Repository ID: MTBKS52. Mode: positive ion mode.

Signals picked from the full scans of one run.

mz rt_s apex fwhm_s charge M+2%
486.488 1053 2.4e1 4 - -
338.348 1053 2.0e1 5 - -
751.519 1053 1.9e1 4 - -
567.567 1054 6.3e1 4 - -
708.696 1054 3.8e1 7 - -
745.722 1054 2.3e1 4 - -
487.364 1054 2.2e1 6 - -
672.627 1054 5.8e1 3 - -
565.536 1054 5.2e1 2 - -
720.705 1054 4.3e1 5 - -
659.608 1054 4.0e1 5 - -
129.987 1054 2.9e1 16 - -
478.426 1054 2.2e1 5 - -
393.302 1054 2.1e1 6 - -
543.459 1054 2.0e1 6 - -
574.515 1055 6.6e1 3 - -
601.531 1055 4.4e1 4 - -
689.672 1055 4.1e1 4 - -
730.711 1055 4.1e1 5 - -
521.477 1055 3.5e1 4 - -
642.597 1055 5.1e1 5 - -
734.781 1055 4.3e1 4 - -
626.662 1055 2.1e1 4 - -
100.110 1056 4.6e1 3 - -
764.525 1056 2.3e1 5 - -
666.826 1056 2.1e1 5 - -
413.260 1056 4.7e1 6 - -
102.129 1056 3.9e1 4 - -
497.471 1056 1.9e1 3 - -
431.912 1057 2.2e1 5 - -
379.911 1057 1.2e1 8 - -
655.605 1057 2.9e1 3 - -
940.809 1057 2.1e1 4 - -
472.485 1057 1.5e1 6 - -
721.575 1058 4.8e1 3 - -
661.624 1058 4.7e1 6 - -
657.583 1058 4.1e1 3 - -
447.900 1058 3.4e1 11 - -
468.449 1058 2.0e1 4 - -
1042.796 1058 6.5e1 7 - -
640.561 1058 3.8e1 5 - -
1278.677 1058 2.9e1 5 - -
478.435 1058 1.8e1 4 - -
619.593 1059 5.9e1 4 - -
617.576 1059 4.9e1 4 - -
467.095 1059 3.6e1 3 - -
1074.723 1059 3.5e1 4 - -
877.844 1059 3.4e1 7 - -
513.508 1059 2.5e1 3 - -
923.800 1059 2.5e1 6 - -
1178.759 1059 5.4e1 7 - -
649.638 1059 5.0e1 5 - -
938.757 1059 4.9e1 6 - -
673.882 1059 4.5e1 12 - -
741.857 1059 4.3e1 7 - -
532.484 1059 4.2e1 4 - -
413.269 1059 4.2e1 10 - -
533.475 1059 2.8e1 4 - -
787.827 1059 2.7e1 6 - -
695.695 1059 2.5e1 4 - -
499.885 1059 1.2e1 4 - -
638.638 1060 6.6e1 4 - -
1042.780 1060 6.6e1 6 - -
623.613 1060 6.3e1 5 - -
508.483 1060 4.7e1 7 - -
605.898 1060 4.4e1 5 - -
667.598 1060 3.8e1 4 - -
498.488 1060 3.3e1 3 - -
1081.783 1060 3.1e1 4 - -
446.886 1060 1.9e1 7 - -
145.984 1060 1.2e1 6 - -
524.504 1060 5.9e1 6 - -
672.626 1060 5.3e1 5 - -
802.781 1060 5.0e1 15 - -
1246.756 1060 3.4e1 7 - -
1006.756 1060 3.1e1 7 - -
294.941 1060 2.1e1 4 - -
549.505 1061 4.7e1 5 - -
611.629 1061 4.2e1 5 - -
669.600 1061 3.4e1 7 - -
635.885 1061 2.1e1 5 - -
243.941 1061 1.9e1 2 - -
680.697 1061 5.2e1 5 - -
587.520 1061 5.0e1 9 - -
663.465 1061 2.9e1 9 - -
854.809 1061 1.3e1 4 - -
597.598 1062 5.5e1 6 - -
647.623 1062 5.4e1 5 - -
506.462 1062 4.1e1 10 - -
583.865 1062 2.4e1 5 - -
786.792 1062 2.2e1 7 - -
598.605 1062 5.5e1 6 - -
670.619 1062 5.0e1 12 - -
626.548 1062 4.5e1 5 - -
675.647 1062 4.1e1 7 - -
421.333 1062 3.1e1 6 - -
571.483 1062 3.0e1 10 - -
530.462 1062 2.8e1 4 - -
717.704 1062 2.5e1 4 - -
479.431 1062 1.7e1 4 - -
631.582 1063 6.6e1 7 - -
511.495 1063 3.8e1 7 - -
421.321 1063 3.2e1 7 - -
639.545 1063 3.0e1 5 - -
530.838 1063 2.6e1 5 - -
617.564 1063 6.3e1 8 - -
690.687 1063 6.2e1 5 - -
656.604 1063 5.9e1 5 - -
510.499 1063 5.1e1 3 - -
855.810 1063 2.5e1 4 - -
507.453 1063 2.0e1 8 - -
619.585 1064 6.2e1 7 - -
567.557 1064 6.2e1 6 - -
563.516 1064 5.7e1 7 - -
637.629 1064 5.5e1 10 - -
720.724 1064 5.1e1 8 - -
547.485 1064 3.9e1 7 - -
763.496 1064 2.5e1 5 - -
537.912 1064 2.5e1 5 - -
143.069 1064 2.1e1 5 - -
1210.702 1064 2.1e1 4 - -
645.594 1064 6.6e1 3 - -
522.493 1064 6.5e1 7 - -
628.565 1064 6.4e1 7 - -
716.677 1064 4.4e1 4 - -
504.447 1064 2.9e1 6 - -
516.451 1064 2.0e1 4 - -
603.556 1065 6.5e1 5 - -
838.824 1065 6.1e1 4 - -
666.672 1065 6.0e1 6 - -
677.667 1065 4.6e1 4 - -
687.637 1065 4.2e1 8 - -
694.498 1065 3.8e1 5 - -
533.467 1065 3.7e1 4 - -
507.472 1065 2.5e1 4 - -
514.523 1065 2.3e1 4 - -
688.662 1065 6.6e1 7 - -
575.513 1065 6.4e1 5 - -
560.508 1065 6.0e1 5 - -
577.540 1065 6.0e1 10 - -
615.554 1065 5.4e1 3 - -
661.631 1065 5.4e1 7 - -
686.647 1065 5.3e1 11 - -
556.569 1065 5.2e1 4 - -
600.539 1065 5.2e1 13 - -
698.639 1065 4.5e1 4 - -
597.610 1065 4.3e1 3 - -
744.730 1065 3.4e1 6 - -
589.527 1066 6.2e1 8 - -
534.496 1066 5.7e1 5 - -
508.480 1066 5.3e1 5 - -
520.474 1066 4.9e1 10 - -
657.597 1066 4.7e1 4 - -
629.571 1066 4.7e1 5 - -
706.704 1066 4.6e1 9 - -
512.509 1066 4.5e1 7 - -
726.676 1066 4.5e1 7 - -
542.544 1066 4.4e1 5 - -
498.499 1066 3.7e1 5 - -
544.479 1066 3.6e1 5 - -
480.445 1066 3.3e1 8 - -
539.524 1066 5.6e1 8 - -
641.580 1066 4.1e1 4 - -
494.464 1066 3.8e1 7 - -
656.597 1067 5.9e1 13 - -
673.631 1067 4.6e1 7 - -
714.677 1067 4.5e1 10 - -
558.492 1067 4.3e1 7 - -
105.953 1067 4.1e1 8 - -
510.490 1068 6.7e1 4 - -
496.481 1068 4.8e1 2 - -
139.925 1070 4.3e1 3 - -
165.982 1070 6.2e1 7 - -
420.784 1070 5.4e1 4 - -
592.644 1070 4.0e1 3 - -
358.811 1071 4.6e1 5 - -
370.833 1071 3.6e1 3 - -
163.992 1071 3.7e1 3 - -
328.887 1072 3.4e1 3 - -
139.466 1072 1.4e1 4 - -
138.967 1072 2.8e1 2 - -
442.788 1072 1.4e1 3 - -
590.636 1072 1.2e1 3 - -
213.885 1073 6.4e1 5 - -
253.906 1073 2.8e1 5 - -
117.934 1073 2.3e1 4 - -
214.896 1073 1.8e1 5 - -
379.770 1073 1.6e1 3 - -
133.927 1073 6.5e1 2 - -
174.954 1073 5.6e1 3 - -
214.887 1073 1.8e1 5 - -
129.953 1074 2.7e1 6 - -
313.900 1074 1.7e1 4 - -
109.020 1074 1.6e1 4 - -
171.993 1075 5.2e1 5 - -
425.763 1075 3.8e1 4 - -
453.780 1075 6.6e1 3 - -
145.928 1075 5.4e1 12 - -
421.786 1075 3.8e1 4 - -
110.518 1075 3.6e1 12 - -
